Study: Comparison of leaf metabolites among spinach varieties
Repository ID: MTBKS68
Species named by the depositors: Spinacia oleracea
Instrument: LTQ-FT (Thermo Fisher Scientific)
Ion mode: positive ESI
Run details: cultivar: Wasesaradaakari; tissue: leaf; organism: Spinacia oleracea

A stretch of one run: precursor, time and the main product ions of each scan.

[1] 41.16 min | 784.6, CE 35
622.4: 100
643.3: 81
752.4: 47
502.4: 38
522.3: 32
611.5: 16
504.4: 13
604.4: 9
711.1: 8
601.5: 8
515.7: 6
608.3: 6
677.2: 5
520.8: 5
624.8: 3
630.4: 3

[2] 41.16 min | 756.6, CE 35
500.4: 100
496.4: 72
599.6: 37
478.2: 35
740.9: 21
601.7: 20
396.5: 19
608.8: 12
445.2: 4
730.6: 4

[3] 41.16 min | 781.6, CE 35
503.4: 100
518.4: 45
500.2: 39
521.2: 24
519.4: 22
502.4: 15
520.4: 11
476.3: 9
575.5: 5
501.4: 5
444.3: 4
351.4: 4
598.5: 4
745.3: 4

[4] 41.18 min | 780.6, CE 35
500.5: 100
502.4: 77
518.4: 27
697.4: 17
443.4: 16
522.3: 15
455.2: 13
511.5: 12
520.3: 9
597.8: 9
720.2: 8
459.3: 4

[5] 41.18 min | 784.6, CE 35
622.3: 100
643.4: 33
502.5: 29
522.3: 25
553.7: 24
520.1: 19
504.5: 17
642.6: 16
766.5: 9
453.2: 7
611.4: 7
501.4: 7
601.7: 6
752.3: 5
449.0: 4
604.4: 4
441.2: 3

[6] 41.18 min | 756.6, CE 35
496.3: 100
500.3: 77
478.3: 39
599.6: 25
731.0: 19
453.9: 16
729.7: 11
539.0: 11
502.2: 5

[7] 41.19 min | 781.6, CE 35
502.4: 100
500.2: 94
518.3: 53
503.4: 47
519.9: 38
501.5: 30
443.9: 25
597.6: 21
520.7: 19
745.3: 16
763.6: 12
553.3: 11
722.1: 9
596.5: 8
721.4: 7
699.7: 7
521.7: 7
319.2: 6
409.5: 6
697.4: 5
371.0: 5

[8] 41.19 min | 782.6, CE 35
503.4: 100
500.3: 68
501.4: 62
521.4: 53
502.4: 53
520.4: 51
598.8: 50
518.2: 46
519.4: 34
504.4: 34
764.9: 30
610.4: 23
317.6: 20
453.4: 20
385.5: 19
401.2: 18
477.0: 16
642.5: 16
756.8: 14
447.2: 14
479.5: 13
333.9: 13
330.9: 12
505.3: 11
470.7: 10
396.2: 9
473.5: 9
738.2: 9
455.1: 8
307.3: 8
662.1: 7
684.6: 7
454.1: 7
698.7: 7
619.3: 7
641.8: 7

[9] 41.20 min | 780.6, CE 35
502.2: 100
520.6: 65
518.3: 60
500.4: 59
731.7: 31
504.4: 13
705.7: 10

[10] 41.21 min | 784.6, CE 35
622.4: 100
643.4: 61
752.2: 40
604.5: 30
504.3: 30
502.3: 20
611.5: 19
522.4: 15
553.7: 13
569.1: 12
750.6: 8
520.2: 6
576.1: 5
601.4: 5
724.3: 5
445.4: 4

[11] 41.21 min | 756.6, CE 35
478.3: 100
500.3: 60
496.4: 44
615.5: 42
599.3: 18
494.2: 15
738.1: 13
601.6: 13
518.3: 12
463.6: 9
294.1: 9
431.9: 4
495.4: 3

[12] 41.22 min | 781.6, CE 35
502.5: 100
518.2: 66
500.4: 60
520.3: 32
519.1: 32
501.3: 22
721.2: 20
503.4: 16
618.2: 16
763.1: 15
682.7: 12
443.3: 11
598.6: 7
697.5: 7
698.6: 7
609.3: 4
462.4: 4
514.2: 4
723.9: 3

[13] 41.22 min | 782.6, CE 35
502.4: 100
500.5: 84
519.4: 81
501.4: 69
504.5: 68
520.4: 57
503.5: 50
722.2: 35
401.8: 33
518.2: 31
521.5: 28
627.3: 23
522.4: 23
565.1: 21
640.6: 20
684.5: 18
345.2: 15
453.2: 14
443.2: 13
479.3: 12
641.7: 12
764.1: 11
477.2: 10
653.1: 10
478.3: 9
702.1: 9
419.3: 9
672.1: 8
599.6: 8
681.2: 6
464.4: 5
698.5: 5
704.9: 5
505.5: 3

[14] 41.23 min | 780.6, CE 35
500.4: 100
518.2: 99
502.3: 95
720.4: 24
430.5: 22
601.2: 15
597.4: 13
515.9: 12
763.7: 6
595.4: 4

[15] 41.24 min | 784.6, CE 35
622.3: 100
643.6: 100
502.2: 79
522.3: 30
752.4: 26
387.4: 19
766.3: 18
504.2: 15
671.3: 13
341.5: 12
520.1: 12
445.4: 9
501.3: 9
611.4: 8
601.7: 8
664.5: 7
751.7: 7
698.4: 5

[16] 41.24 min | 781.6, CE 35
502.2: 100
518.6: 42
503.4: 22
574.4: 22
520.6: 21
567.3: 18
315.6: 16
618.6: 15
519.5: 14
500.4: 13
426.0: 12
683.7: 10
478.0: 6
556.0: 5
738.0: 5

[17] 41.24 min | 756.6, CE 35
496.4: 100
500.4: 80
478.2: 32
453.3: 21
584.2: 19
217.6: 16
595.3: 11
734.4: 10
337.1: 7
422.3: 6

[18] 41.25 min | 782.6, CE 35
503.4: 100
502.5: 96
501.5: 77
642.3: 76
620.3: 74
504.4: 67
500.3: 60
520.1: 56
521.0: 37
519.2: 32
518.3: 29
445.9: 18
599.7: 18
443.3: 17
723.6: 16
759.8: 14
446.6: 13
467.1: 11
505.6: 9
708.0: 8
623.3: 8
532.5: 8
522.3: 6
653.1: 6
337.0: 5
672.3: 5
511.6: 4
669.2: 4
641.4: 3

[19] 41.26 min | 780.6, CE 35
502.4: 100
500.2: 71
518.4: 51
608.5: 33
724.5: 21
596.7: 20
597.5: 17
520.2: 10
719.4: 7
720.4: 4

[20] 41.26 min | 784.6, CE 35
622.4: 100
604.2: 50
643.3: 45
522.4: 37
553.2: 28
504.3: 23
611.3: 21
601.4: 17
701.5: 12
479.5: 10
766.6: 10
752.5: 9
277.2: 7
319.0: 6
476.2: 6
387.1: 6
657.3: 5
748.6: 4
740.4: 3

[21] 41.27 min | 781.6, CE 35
518.4: 100
502.3: 78
500.5: 71
519.5: 60
503.4: 51
699.7: 44
681.1: 27
520.5: 27
722.5: 26
598.4: 23
501.4: 18
455.4: 16
641.2: 13
721.3: 10
521.4: 9
597.3: 5

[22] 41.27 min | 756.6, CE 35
496.3: 100
495.2: 67
478.4: 56
613.8: 38
710.2: 36
476.0: 31
571.4: 26
573.5: 24
500.3: 21
601.6: 19
696.8: 16
674.4: 16
501.9: 15
401.3: 14
599.7: 8

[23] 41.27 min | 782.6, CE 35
502.5: 100
503.8: 26
699.6: 26
597.4: 25
519.3: 20
500.5: 18
716.5: 16
553.3: 15
501.4: 15
643.1: 13
666.1: 13
738.4: 13
693.9: 12
736.7: 11
663.9: 11
478.4: 9
303.2: 8
761.5: 8
670.1: 7
371.3: 7
369.2: 6
599.5: 4
684.2: 4
504.5: 4
601.4: 3

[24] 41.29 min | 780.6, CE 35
500.4: 100
502.3: 69
469.2: 23
518.2: 21
721.6: 16
719.1: 12
597.3: 11
345.2: 10
286.0: 9
735.2: 9
503.5: 6
720.3: 4
501.3: 4
595.3: 3

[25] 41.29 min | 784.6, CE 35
622.3: 100
643.3: 45
522.4: 29
752.2: 28
504.4: 22
553.4: 21
520.4: 20
502.3: 17
611.2: 16
604.7: 15
601.5: 15
621.7: 12
693.5: 9
541.2: 7
604.1: 7
671.0: 6
453.2: 6
679.2: 6
354.2: 5
585.4: 5
309.1: 4
725.5: 4
387.5: 4
390.4: 4
349.1: 3

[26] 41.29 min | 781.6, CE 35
518.3: 100
503.1: 84
500.3: 77
721.4: 39
519.3: 37
501.8: 26
322.8: 9
504.1: 7
758.5: 6
520.2: 6
722.7: 5

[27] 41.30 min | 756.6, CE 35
478.2: 100
500.3: 95
496.2: 69
711.4: 31
573.3: 18
626.2: 17
600.7: 17
599.5: 14
401.0: 9
534.4: 9
608.8: 9
643.8: 8
419.1: 7
615.1: 6
497.0: 5
422.2: 4

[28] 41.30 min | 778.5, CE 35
719.4: 100
500.4: 93
760.0: 51
518.4: 35
595.4: 31
755.9: 15
499.3: 12
317.6: 12
381.3: 11
637.7: 10
350.8: 7
666.6: 6
602.8: 6
551.2: 6
311.0: 3

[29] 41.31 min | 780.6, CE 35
502.1: 100
520.5: 59
500.4: 58
597.5: 30
501.3: 13
396.9: 12
625.7: 11
596.4: 10
424.6: 9
518.1: 7
670.6: 6
720.2: 6
650.2: 5
503.7: 4
479.5: 4

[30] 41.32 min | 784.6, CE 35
622.3: 100
643.2: 70
522.3: 35
604.3: 31
752.5: 27
502.5: 20
520.1: 19
601.5: 17
504.3: 13
443.4: 13
369.4: 10
387.3: 8
528.4: 7
390.3: 7
766.8: 7
440.4: 7
748.3: 7
519.3: 6
611.3: 5
599.1: 4
673.6: 4
307.3: 3

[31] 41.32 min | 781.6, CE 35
502.3: 100
518.5: 59
597.7: 56
500.3: 43
553.7: 29
503.3: 28
501.3: 24
519.3: 16
722.2: 15
520.5: 12
556.4: 9
469.2: 8
664.6: 8
598.7: 7
721.1: 5
763.4: 4
596.6: 4

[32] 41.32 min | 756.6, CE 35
496.0: 100
500.4: 62
478.4: 27
573.6: 17
614.8: 14
335.4: 9
635.0: 8
496.6: 5

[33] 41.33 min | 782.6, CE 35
518.9: 100
501.3: 77
503.4: 41
504.6: 40
502.4: 35
519.8: 31
722.5: 26
641.5: 26
478.7: 20
739.0: 17
521.4: 16
727.8: 12
579.3: 12
608.2: 11
553.3: 11
750.3: 11
746.1: 10
481.7: 9
477.0: 8
489.4: 7
669.7: 6
520.8: 5
522.1: 5

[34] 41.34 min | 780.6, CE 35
502.4: 100
500.4: 93
518.1: 87
479.0: 42
752.1: 30
605.8: 29
721.7: 26
620.0: 23
743.0: 21
720.4: 16

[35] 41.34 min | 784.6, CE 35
622.3: 100
643.3: 35
522.3: 17
604.5: 16
502.5: 12
611.2: 11
520.3: 10
504.6: 5
766.8: 5
526.5: 3
277.1: 3

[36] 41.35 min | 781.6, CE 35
500.4: 100
502.3: 100
519.4: 38
641.9: 32
520.3: 25
597.6: 23
598.7: 20
503.1: 20
660.3: 18
722.5: 17
573.5: 17
521.2: 16
345.9: 16
518.6: 16
317.3: 9
720.2: 8
501.3: 5

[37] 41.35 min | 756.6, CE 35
500.4: 100
478.3: 91
496.5: 64
599.9: 48
737.7: 34
317.7: 16
494.6: 13
573.8: 11
710.4: 9
453.3: 8
615.8: 7
718.9: 6
495.3: 5
595.5: 5

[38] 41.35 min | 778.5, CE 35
719.4: 100
500.4: 51
617.5: 23
595.5: 22
486.2: 17
518.4: 17
453.1: 15
413.2: 13
668.8: 11
463.1: 10
311.3: 9
535.2: 8
614.1: 7
735.2: 5
700.4: 5
594.7: 4
478.4: 4
743.1: 4
441.3: 4
347.3: 4
527.0: 3
502.4: 3

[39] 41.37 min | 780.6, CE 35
502.3: 100
500.4: 74
518.4: 44
697.6: 30
726.5: 29
503.3: 24
520.7: 16
623.2: 12
748.4: 9

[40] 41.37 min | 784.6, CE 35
622.4: 100
752.1: 38
604.5: 37
643.3: 30
502.4: 19
522.2: 18
611.3: 16
277.3: 10
504.4: 10
601.3: 7
766.3: 7
474.2: 6
